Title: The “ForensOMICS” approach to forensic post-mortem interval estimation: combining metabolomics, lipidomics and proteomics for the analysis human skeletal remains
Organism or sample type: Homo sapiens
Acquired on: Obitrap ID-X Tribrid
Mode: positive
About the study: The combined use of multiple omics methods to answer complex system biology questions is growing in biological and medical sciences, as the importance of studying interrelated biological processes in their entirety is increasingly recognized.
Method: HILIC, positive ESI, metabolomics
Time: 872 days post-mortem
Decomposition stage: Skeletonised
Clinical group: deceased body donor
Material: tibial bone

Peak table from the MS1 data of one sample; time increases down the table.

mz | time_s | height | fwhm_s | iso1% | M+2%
569.3125 | 539 | 4.9e4 | 7 | 28 | -
253.1263 | 539 | 8.2e4 | 3 | - | -
105.0365 | 539 | 6.8e4 | 5 | - | -
161.1028 | 539 | 6.6e4 | 3 | - | -
122.0630 | 539 | 4.3e4 | 5 | - | -
350.1792 | 540 | 1.2e5 | 3 | - | -
969.7961 | 540 | 4.0e4 | 7 | 67 | -
621.8397 | 542 | 7.2e4 | 5 | - | -
553.8525 | 542 | 6.3e4 | 5 | - | -
298.0241 | 542 | 4.5e4 | 5 | - | -
117.1382 | 543 | 1.1e5 | 3 | - | -
162.0497 | 543 | 7.4e4 | 5 | - | -
281.9036 | 543 | 1.7e5 | 11 | - | -
417.8787 | 543 | 9.1e4 | 6 | - | -
420.8843 | 543 | 7.1e4 | 6 | - | -
314.1336 | 543 | 6.0e4 | 7 | - | -
272.1596 | 543 | 5.4e4 | 5 | - | -
424.8962 | 543 | 5.3e4 | 7 | - | -
130.0858 | 543 | 5.1e4 | 6 | - | -
352.8968 | 543 | 5.0e4 | 7 | - | -
218.9190 | 543 | 4.5e4 | 6 | - | -
440.2495 | 543 | 4.3e4 | 6 | - | -
133.1330 | 544 | 1.2e5 | 2 | - | -
144.1014 | 544 | 1.1e5 | 13 | - | -
349.8912 | 544 | 1.0e5 | 12 | - | -
104.0702 | 545 | 4.3e4 | 5 | - | -
421.8555 | 545 | 3.8e4 | 10 | - | -
323.1679 | 545 | 5.5e4 | 3 | - | -
133.1331 | 546 | 2.9e5 | 5 | - | -
414.2336 | 546 | 4.9e4 | 5 | - | -
126.0545 | 547 | 2.6e5 | 17 | - | -
173.4595 | 547 | 6.7e4 | 3 | - | -
296.0083 | 549 | 4.1e4 | 5 | - | -
273.1660 | 550 | 1.6e5 | 4 | - | -
115.0862 | 550 | 1.6e5 | 4 | - | -
132.1127 | 550 | 1.2e5 | 4 | - | -
160.0340 | 550 | 7.9e4 | 5 | - | -
154.0946 | 550 | 6.5e4 | 4 | - | -
392.1899 | 550 | 7.0e4 | 4 | - | -
270.1551 | 551 | 1.9e5 | 5 | 16 | -
243.1443 | 551 | 6.7e4 | 5 | - | -
265.1262 | 551 | 8.7e4 | 5 | 18 | -
426.1976 | 551 | 8.2e4 | 5 | 23 | -
498.3022 | 552 | 4.2e4 | 5 | - | -
130.0858 | 553 | 5.1e5 | 5 | 6 | -
448.1793 | 553 | 1.1e5 | 5 | - | -
343.1968 | 553 | 8.8e4 | 6 | 15 | -
520.2838 | 553 | 4.9e4 | 4 | - | -
182.0806 | 554 | 3.1e5 | 5 | 13 | -
226.0444 | 554 | 2.2e5 | 5 | 12 | -
369.2129 | 554 | 1.5e5 | 6 | 11 | -
165.0541 | 554 | 1.4e5 | 5 | - | -
645.4638 | 554 | 1.2e5 | 10 | - | -
362.0192 | 554 | 1.1e5 | 5 | - | -
791.5573 | 554 | 9.9e4 | 43 | 43 | -
557.4113 | 554 | 9.5e4 | 13 | - | -
136.0752 | 554 | 9.1e4 | 4 | - | -
733.5158 | 554 | 8.0e4 | 44 | - | -
836.0848 | 554 | 7.2e4 | 2 | 53 | -
437.2348 | 554 | 6.8e4 | 2 | - | -
173.4601 | 554 | 6.6e4 | 3 | - | -
814.0724 | 554 | 6.5e4 | 2 | - | -
599.3785 | 554 | 6.3e4 | 2 | - | -
643.9060 | 554 | 5.5e4 | 3 | - | -
777.5415 | 554 | 5.2e4 | 22 | - | -
174.0496 | 554 | 5.2e4 | 4 | - | -
548.3913 | 554 | 5.1e4 | 3 | - | -
731.9579 | 554 | 4.7e4 | 8 | - | -
233.1488 | 554 | 4.3e4 | 6 | - | -
753.4689 | 554 | 4.1e4 | 6 | - | -
550.4177 | 554 | 4.1e4 | 2 | - | -
422.1641 | 554 | 4.0e4 | 3 | - | -
775.9836 | 554 | 3.9e4 | 3 | - | -
690.4926 | 554 | 3.8e4 | 15 | - | -
118.0858 | 556 | 4.7e5 | 46 | - | -
117.1382 | 556 | 1.6e5 | 18 | - | -
205.0676 | 556 | 9.2e4 | 5 | - | -
325.9662 | 556 | 7.5e4 | 5 | - | -
393.9539 | 556 | 6.6e4 | 6 | - | -
770.5476 | 556 | 5.6e4 | 3 | - | -
400.2183 | 556 | 5.3e4 | 6 | - | -
242.1492 | 556 | 4.1e4 | 5 | - | -
362.1791 | 557 | 5.9e4 | 3 | - | -
340.1971 | 557 | 4.1e4 | 5 | - | -
141.0654 | 558 | 5.6e4 | 7 | - | -
353.8683 | 558 | 4.7e4 | 41 | - | -
187.1071 | 559 | 3.2e5 | 5 | 10 | -
497.2707 | 562 | 9.1e4 | 6 | 29 | -
245.1488 | 562 | 8.9e4 | 6 | - | -
213.1227 | 562 | 7.4e4 | 5 | - | -
167.1538 | 562 | 5.0e4 | 33 | - | -
513.2288 | 563 | 5.2e4 | 5 | - | -
214.1292 | 563 | 8.8e4 | 4 | - | -
129.1018 | 563 | 7.7e4 | 6 | - | -
173.4593 | 563 | 6.6e4 | 5 | - | -
529.2965 | 564 | 8.8e4 | 5 | 29 | -
417.8788 | 564 | 6.9e4 | 21 | - | -
265.1263 | 565 | 3.8e4 | 6 | - | -
442.1923 | 565 | 1.4e5 | 4 | 19 | -
329.1809 | 565 | 7.6e4 | 4 | - | -
169.1694 | 565 | 5.4e4 | 27 | - | -
464.1742 | 565 | 4.6e4 | 4 | - | -
472.2754 | 566 | 6.6e4 | 4 | 22 | -
748.0330 | 567 | 1.2e5 | 53 | - | -
539.2444 | 567 | 7.2e4 | 6 | 28 | -
174.1232 | 567 | 5.6e4 | 4 | - | -
169.9853 | 568 | 4.1e5 | 4 | - | -
126.0216 | 568 | 3.9e5 | 4 | - | -
305.9598 | 568 | 2.0e5 | 5 | - | -
148.0034 | 568 | 9.4e4 | 3 | - | -
237.9726 | 568 | 8.0e4 | 4 | - | -
441.9347 | 568 | 6.9e4 | 4 | - | -
373.9478 | 568 | 6.5e4 | 3 | - | -
509.9216 | 568 | 6.4e4 | 4 | - | -
316.9815 | 568 | 5.5e4 | 3 | - | -
286.1865 | 569 | 1.2e5 | 4 | - | -
712.0044 | 569 | 7.5e4 | 14 | - | -
267.1422 | 569 | 6.6e4 | 3 | - | -
400.2183 | 569 | 5.9e4 | 6 | - | -
542.2916 | 569 | 5.8e4 | 5 | - | -
687.4300 | 569 | 5.8e4 | 12 | - | -
197.6275 | 569 | 5.7e4 | 6 | - | -
245.1601 | 569 | 5.2e4 | 3 | - | -
621.3911 | 569 | 5.0e4 | 8 | - | -
948.7161 | 569 | 4.5e4 | 34 | 65 | -
814.5740 | 569 | 4.1e4 | 8 | - | -
272.1597 | 570 | 9.5e4 | 5 | - | -
471.2551 | 570 | 6.3e4 | 5 | - | -
356.2034 | 570 | 6.0e4 | 7 | - | -
246.1441 | 570 | 5.4e4 | 3 | - | -
335.1680 | 570 | 4.4e4 | 5 | - | -
336.1634 | 571 | 4.8e4 | 5 | - | -
175.1072 | 571 | 4.6e4 | 5 | - | -
173.4613 | 572 | 4.6e4 | 7 | - | -
702.8611 | 572 | 4.4e4 | 10 | - | -
430.9129 | 574 | 1.6e5 | 15 | - | -
258.1304 | 574 | 1.6e5 | 4 | 9 | -
127.0498 | 574 | 6.2e4 | 7 | - | -
498.9001 | 575 | 1.1e5 | 15 | - | -
566.8868 | 575 | 8.2e4 | 15 | - | -
362.9257 | 576 | 1.4e5 | 26 | - | -
216.9220 | 576 | 8.7e4 | 33 | - | -
420.8843 | 576 | 4.6e4 | 19 | - | -
549.9159 | 576 | 1.0e5 | 10 | - | -
294.9380 | 576 | 7.5e4 | 34 | - | -
638.4696 | 576 | 6.4e4 | 28 | - | -
126.0546 | 578 | 2.7e5 | 28 | - | -
265.1263 | 578 | 9.9e4 | 4 | - | -
412.2183 | 580 | 4.9e4 | 5 | - | -
130.1586 | 581 | 3.7e5 | 27 | - | -
747.5316 | 581 | 1.5e5 | 45 | - | -
579.4246 | 581 | 1.0e5 | 59 | - | -
711.5029 | 581 | 9.7e4 | 10 | - | -
792.0593 | 581 | 8.5e4 | 9 | - | -
667.9787 | 581 | 8.0e4 | 20 | - | -
660.4829 | 581 | 7.2e4 | 12 | - | -
306.8934 | 581 | 6.9e4 | 41 | - | -
756.0306 | 581 | 5.6e4 | 17 | - | -
302.1701 | 581 | 5.0e4 | 9 | - | -
651.3079 | 581 | 4.5e4 | 5 | - | -
201.0662 | 581 | 4.5e4 | 3 | - | -
355.1969 | 581 | 4.4e4 | 4 | - | -
705.0097 | 581 | 4.3e4 | 2 | - | -
565.3600 | 581 | 4.1e4 | 2 | - | -
904.6898 | 581 | 3.9e4 | 55 | - | -
356.1921 | 582 | 8.4e4 | 5 | 17 | -
330.1873 | 582 | 5.6e4 | 4 | - | -
182.0894 | 582 | 4.0e4 | 4 | - | -
173.4594 | 582 | 8.1e4 | 3 | - | -
378.1745 | 582 | 5.8e4 | 4 | - | -
259.1505 | 584 | 9.5e4 | 5 | - | -
615.4531 | 585 | 1.7e5 | 147 | 31 | -
667.4768 | 585 | 9.5e4 | 45 | - | -
813.5702 | 585 | 7.3e4 | 26 | - | -
665.4173 | 585 | 6.4e4 | 4 | - | -
122.0807 | 585 | 6.0e4 | 5 | - | -
689.9916 | 585 | 5.8e4 | 7 | - | -
424.8962 | 585 | 5.4e4 | 39 | - | -
396.2235 | 585 | 5.4e4 | 4 | - | -
270.1440 | 586 | 3.8e4 | 6 | - | -
315.1653 | 586 | 6.8e4 | 5 | - | -
125.9858 | 588 | 1.0e5 | 47 | - | -
132.0763 | 588 | 2.8e5 | 4 | 5 | -
244.1284 | 589 | 2.9e5 | 4 | 9 | -
726.0202 | 589 | 1.2e5 | 46 | - | -
188.1023 | 589 | 7.1e4 | 4 | - | -
307.1367 | 589 | 7.8e4 | 4 | - | -
210.0843 | 589 | 5.9e4 | 4 | - | -
266.1103 | 589 | 4.6e4 | 4 | - | -
285.1548 | 590 | 9.4e4 | 5 | - | -
173.4591 | 590 | 6.8e4 | 2 | - | -
470.7949 | 590 | 4.4e4 | 3 | - | -
341.1812 | 591 | 2.1e5 | 6 | 18 | -
734.0178 | 593 | 6.2e4 | 22 | - | -
535.9004 | 593 | 4.5e4 | 17 | - | -
469.2393 | 595 | 7.9e4 | 4 | 21 | -
174.4589 | 597 | 1.4e5 | 7 | 31 | -
665.9192 | 597 | 4.4e4 | 4 | - | -
168.0738 | 598 | 1.2e5 | 3 | - | -
566.2913 | 598 | 3.8e4 | 4 | - | -
398.2028 | 599 | 1.1e5 | 5 | 15 | -
392.1901 | 599 | 8.1e4 | 3 | - | -
359.1918 | 599 | 7.6e4 | 3 | - | -
324.1633 | 599 | 7.2e4 | 4 | - | -
393.1856 | 599 | 7.1e4 | 3 | - | -
307.1368 | 599 | 5.2e4 | 3 | - | -
437.2112 | 599 | 4.3e4 | 6 | - | -
253.1265 | 599 | 1.2e5 | 4 | - | -
475.2267 | 599 | 5.8e4 | 4 | - | -
189.1228 | 599 | 5.7e4 | 5 | - | -
378.1745 | 599 | 4.1e4 | 3 | - | -
367.9887 | 600 | 4.3e4 | 4 | - | -
315.1767 | 600 | 6.9e4 | 4 | - | -
324.9459 | 600 | 6.1e4 | 7 | - | -
281.1212 | 600 | 4.0e4 | 9 | - | -
357.1763 | 601 | 6.8e4 | 4 | - | -
129.0654 | 601 | 4.8e4 | 4 | - | -
173.4617 | 601 | 4.4e4 | 6 | - | -
263.9760 | 601 | 3.8e4 | 4 | - | -
372.1874 | 602 | 9.4e4 | 4 | 16 | -
531.2524 | 602 | 4.1e4 | 4 | - | -
382.2082 | 602 | 4.1e4 | 8 | - | -
435.1955 | 603 | 5.3e4 | 4 | - | -
145.1331 | 603 | 4.7e4 | 5 | - | -
509.2704 | 603 | 3.9e4 | 3 | - | -
491.3728 | 603 | 3.8e4 | 8 | - | -
301.1497 | 604 | 1.3e5 | 5 | 11 | -
132.0651 | 605 | 6.8e4 | 9 | - | -
870.4364 | 605 | 3.9e4 | 6 | 51 | -
126.0545 | 607 | 4.8e5 | 26 | - | -
130.1586 | 607 | 2.9e5 | 20 | - | -
125.9858 | 607 | 1.5e5 | 17 | - | -
117.1382 | 607 | 8.4e4 | 43 | - | -
830.4053 | 607 | 7.6e4 | 4 | 42 | -
173.4585 | 607 | 5.9e4 | 6 | - | -
281.9036 | 608 | 1.1e5 | 15 | - | -
349.8912 | 608 | 7.0e4 | 13 | - | -
773.3839 | 609 | 9.9e4 | 6 | 44 | -
244.1284 | 610 | 9.9e4 | 7 | - | -
726.5217 | 611 | 5.2e4 | 87 | - | -
414.1977 | 611 | 5.1e4 | 4 | - | -
173.4593 | 612 | 9.2e4 | 3 | - | -
159.1599 | 612 | 2.7e5 | 4 | 8 | -
189.1340 | 612 | 6.4e4 | 6 | - | -
716.3625 | 612 | 5.3e4 | 4 | 35 | -
116.0702 | 614 | 5.9e4 | 10 | - | -
217.0552 | 614 | 4.7e4 | 4 | - | -
173.0915 | 614 | 2.9e5 | 5 | 7 | -
229.1175 | 614 | 1.2e5 | 5 | 11 | -
126.0545 | 616 | 5.2e5 | 12 | - | -
286.1389 | 619 | 1.0e5 | 8 | 14 | -
322.1476 | 621 | 7.9e4 | 4 | - | -
383.1921 | 621 | 6.0e4 | 8 | 21 | -
120.0651 | 621 | 4.1e4 | 7 | - | -
125.9858 | 621 | 1.7e5 | 16 | - | -
164.0289 | 621 | 1.5e5 | 7 | - | -
300.0033 | 621 | 4.5e4 | 8 | - | -
173.4598 | 624 | 6.5e4 | 4 | - | -
130.1586 | 625 | 3.1e5 | 5 | - | -
145.1694 | 625 | 2.8e5 | 3 | 7 | -
285.1548 | 626 | 6.2e4 | 5 | - | -
511.2495 | 626 | 3.9e4 | 6 | 40 | -
156.1491 | 628 | 7.2e4 | 4 | - | -
189.0864 | 629 | 6.2e4 | 4 | - | -
246.1553 | 630 | 5.9e4 | 5 | - | -
682.4953 | 633 | 5.6e4 | 17 | - | -
356.1921 | 633 | 4.0e4 | 5 | - | -
365.1050 | 634 | 6.3e4 | 4 | - | -
126.0545 | 635 | 4.7e5 | 15 | - | -
501.2445 | 635 | 1.2e5 | 5 | 24 | -
130.1586 | 638 | 3.1e5 | 21 | - | -
601.4377 | 638 | 9.5e4 | 40 | - | -
111.0913 | 638 | 5.6e4 | 58 | - | -
534.0510 | 638 | 5.1e4 | 2 | - | -
535.3986 | 639 | 6.6e4 | 35 | - | -
527.9029 | 639 | 5.1e4 | 15 | - | -
258.1093 | 640 | 1.6e5 | 5 | 8 | -
836.0846 | 640 | 4.4e4 | 10 | 52 | -
203.1020 | 640 | 4.0e4 | 5 | - | -
659.4794 | 641 | 1.8e5 | 92 | - | -
118.0858 | 641 | 3.3e5 | 45 | - | -
372.2588 | 641 | 7.4e4 | 10 | - | -
121.9657 | 641 | 5.4e4 | 82 | - | -
552.3504 | 641 | 4.8e4 | 3 | - | -
401.2612 | 641 | 4.3e4 | 11 | - | -
186.9804 | 641 | 4.2e4 | 86 | - | -
147.0759 | 642 | 6.7e4 | 6 | - | -
130.0494 | 643 | 1.1e5 | 6 | - | -
191.0397 | 643 | 7.5e4 | 6 | - | -
198.1231 | 643 | 2.3e5 | 5 | 13 | -
166.0527 | 643 | 8.1e4 | 6 | - | -
154.1334 | 643 | 4.5e4 | 4 | - | -
285.2025 | 644 | 4.6e4 | 5 | - | -
126.0545 | 646 | 5.2e5 | 13 | - | -
150.0132 | 647 | 4.2e4 | 6 | - | -
432.2793 | 649 | 2.0e5 | 150 | - | -
637.9681 | 649 | 1.6e5 | 22 | - | -
593.9420 | 649 | 1.2e5 | 51 | - | -
623.9523 | 649 | 7.6e4 | 8 | - | -
379.2085 | 649 | 7.1e4 | 5 | - | -
696.4355 | 649 | 6.6e4 | 27 | - | -
112.0865 | 649 | 5.8e4 | 7 | - | -
835.5832 | 649 | 5.3e4 | 5 | - | -
538.0090 | 649 | 4.8e4 | 2 | - | -
646.4669 | 649 | 4.7e4 | 5 | - | -
548.7266 | 649 | 4.4e4 | 8 | - | -
563.0671 | 649 | 4.3e4 | 7 | - | -
477.3088 | 649 | 4.0e4 | 54 | - | -
579.9262 | 650 | 5.7e4 | 10 | 50 | -
188.1751 | 650 | 2.0e5 | 4 | 11 | -
637.4664 | 650 | 1.8e5 | 87 | - | -
703.5054 | 650 | 1.7e5 | 118 | 78 | -
769.5444 | 650 | 1.1e5 | 8 | 80 | -
623.4506 | 650 | 1.0e5 | 9 | 40 | -
328.2320 | 650 | 9.4e4 | 19 | - | -
505.3887 | 650 | 8.1e4 | 5 | 54 | -
645.9654 | 650 | 6.4e4 | 20 | - | -
643.4045 | 650 | 5.4e4 | 6 | - | -
533.7166 | 650 | 5.2e4 | 2 | - | -
755.5286 | 650 | 5.2e4 | 18 | - | -
173.4621 | 650 | 5.0e4 | 3 | - | -
537.6751 | 650 | 4.6e4 | 5 | - | -
173.4580 | 650 | 4.2e4 | 3 | - | -
504.3369 | 650 | 4.2e4 | 5 | - | -
563.4013 | 650 | 4.1e4 | 11 | - | -
433.2828 | 650 | 4.0e4 | 56 | - | -
522.9994 | 650 | 3.8e4 | 5 | - | -
681.4919 | 651 | 2.0e5 | 22 | 75 | -
593.4404 | 651 | 1.9e5 | 7 | - | -
476.3054 | 651 | 1.7e5 | 90 | - | -
520.3313 | 651 | 1.6e5 | 16 | 27 | -
725.5185 | 651 | 1.4e5 | 21 | - | -
659.9811 | 651 | 1.3e5 | 88 | - | -
558.2653 | 651 | 1.3e5 | 4 | 29 | -
689.4898 | 651 | 1.1e5 | 6 | - | -
549.4143 | 651 | 1.1e5 | 86 | - | -
615.9549 | 651 | 1.1e5 | 75 | 16 | -
564.3572 | 651 | 1.0e5 | 55 | - | -
608.3834 | 651 | 8.8e4 | 77 | 39 | -
652.4095 | 651 | 7.2e4 | 6 | - | -
416.2847 | 651 | 6.6e4 | 6 | - | -
460.3108 | 651 | 6.2e4 | 11 | - | -
601.9395 | 651 | 6.2e4 | 5 | - | -
857.5965 | 651 | 5.4e4 | 7 | 44 | -
599.3778 | 651 | 5.2e4 | 2 | - | -
557.9132 | 651 | 5.1e4 | 4 | - | -
860.6648 | 651 | 4.4e4 | 4 | - | -
740.4616 | 651 | 4.4e4 | 17 | - | -
572.4306 | 651 | 4.0e4 | 5 | - | -
709.4435 | 651 | 3.9e4 | 3 | 83 | -
508.6587 | 651 | 3.8e4 | 5 | - | -
202.1656 | 652 | 4.2e4 | 5 | - | -
126.0545 | 655 | 4.9e5 | 5 | - | -
240.1798 | 657 | 5.4e4 | 5 | - | -
173.4605 | 657 | 4.9e4 | 4 | - | -
594.4440 | 657 | 4.7e4 | 3 | - | -
483.3756 | 657 | 4.3e4 | 7 | - | -
159.0759 | 657 | 1.3e5 | 5 | 19 | -
176.1024 | 657 | 9.7e4 | 4 | - | -
220.0661 | 657 | 7.9e4 | 5 | - | -
198.0843 | 657 | 7.7e4 | 5 | - | -
577.7424 | 657 | 4.3e4 | 7 | - | -
131.1286 | 657 | 4.0e4 | 5 | - | -
130.1590 | 664 | 2.5e5 | 4 | - | -
220.1497 | 664 | 6.8e4 | 8 | - | -
130.1586 | 668 | 3.1e5 | 6 | - | -
494.8105 | 668 | 6.0e4 | 14 | - | -
103.1226 | 668 | 4.2e4 | 4 | - | -
173.4593 | 668 | 4.2e4 | 3 | - | -
389.2569 | 668 | 3.8e4 | 26 | - | -
365.1050 | 672 | 6.9e4 | 4 | - | -
259.1870 | 672 | 4.8e4 | 7 | - | -
433.0919 | 673 | 4.2e4 | 3 | - | -
303.8827 | 673 | 1.0e5 | 24 | - | -
173.4612 | 673 | 4.9e4 | 5 | - | -
130.1585 | 674 | 3.1e5 | 2 | - | -
188.1499 | 674 | 2.1e5 | 5 | 7 | -
130.1585 | 675 | 2.9e5 | 2 | - | -
571.9287 | 676 | 9.1e4 | 22 | - | -
173.4588 | 676 | 6.1e4 | 3 | - | -
748.5342 | 676 | 6.0e4 | 32 | - | -
117.1382 | 678 | 5.6e4 | 50 | - | -
118.0858 | 679 | 3.1e5 | 16 | - | -
125.9858 | 679 | 2.9e5 | 35 | - | -
145.0967 | 679 | 2.4e5 | 273 | - | -
571.4271 | 679 | 1.3e5 | 41 | - | -
284.2058 | 679 | 6.4e4 | 15 | - | -
513.3854 | 679 | 5.1e4 | 10 | 61 | -
527.4012 | 679 | 8.9e4 | 147 | - | -
121.9657 | 683 | 6.2e4 | 14 | - | -
130.1586 | 683 | 2.7e5 | 4 | - | -
220.9339 | 684 | 1.3e5 | 124 | - | -
158.9636 | 684 | 4.3e4 | 41 | - | -
144.9817 | 687 | 3.6e5 | 91 | - | -
356.9086 | 687 | 6.1e4 | 51 | - | -
288.9210 | 695 | 2.1e5 | 95 | - | -
130.1586 | 701 | 2.9e5 | 11 | - | -
350.8918 | 701 | 5.9e4 | 42 | - | -
152.9466 | 701 | 5.4e4 | 89 | - | -
103.9552 | 701 | 4.1e4 | 134 | - | -
